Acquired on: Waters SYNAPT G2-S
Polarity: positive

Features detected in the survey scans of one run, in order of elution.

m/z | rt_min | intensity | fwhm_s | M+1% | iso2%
140.955 | 4.92 | 1.9e2 | 16 | - | -
86.012 | 4.92 | 1.1e2 | 10 | - | -
156.037 | 4.94 | 5.2e2 | 22 | - | -
142.959 | 4.94 | 3.9e2 | 18 | - | -
179.059 | 4.94 | 2.9e2 | 32 | - | -
218.928 | 4.94 | 2.5e2 | 13 | - | -
272.879 | 4.94 | 2.2e2 | 25 | - | -
103.949 | 4.94 | 2.0e2 | 26 | - | -
138.987 | 4.94 | 1.6e2 | 11 | - | -
139.958 | 4.96 | 4.5e2 | 6 | - | -
170.092 | 4.96 | 2.3e2 | 49 | - | -
214.138 | 4.96 | 2.2e2 | 17 | - | -
194.001 | 4.96 | 1.9e2 | 14 | - | -
172.148 | 4.96 | 1.3e2 | 12 | - | -
121.966 | 4.96 | 1.0e2 | 17 | - | -
137.958 | 4.97 | 6.8e2 | 14 | - | -
195.117 | 4.97 | 4.6e2 | 6 | - | -
190.942 | 4.97 | 2.9e2 | 6 | - | -
118.080 | 4.97 | 2.3e2 | 29 | - | -
212.917 | 4.97 | 1.7e2 | 10 | - | -
133.923 | 4.97 | 1.5e2 | 9 | - | -
233.074 | 4.99 | 5.3e2 | 6 | - | -
177.123 | 4.99 | 4.0e2 | 14 | - | -
138.958 | 4.99 | 3.8e2 | 12 | - | -
136.925 | 4.99 | 3.5e2 | 9 | - | -
429.246 | 4.99 | 2.3e2 | 8 | - | -
204.120 | 4.99 | 2.3e2 | 10 | - | -
137.959 | 5.00 | 4.1e2 | 18 | - | -
156.957 | 5.00 | 2.2e2 | 10 | - | -
126.967 | 5.00 | 2.1e2 | 12 | - | -
313.909 | 5.00 | 2.1e2 | 9 | - | -
136.916 | 5.00 | 1.9e2 | 23 | - | -
199.147 | 5.00 | 1.3e2 | 8 | - | -
112.960 | 5.00 | 1.2e2 | 10 | - | -
220.054 | 5.02 | 2.1e2 | 7 | - | -
246.863 | 5.02 | 1.9e2 | 23 | - | -
138.967 | 5.06 | 4.5e2 | 10 | - | -
89.933 | 5.06 | 2.5e2 | 10 | - | -
141.103 | 5.06 | 1.8e2 | 11 | - | -
101.958 | 5.06 | 1.4e2 | 5 | - | -
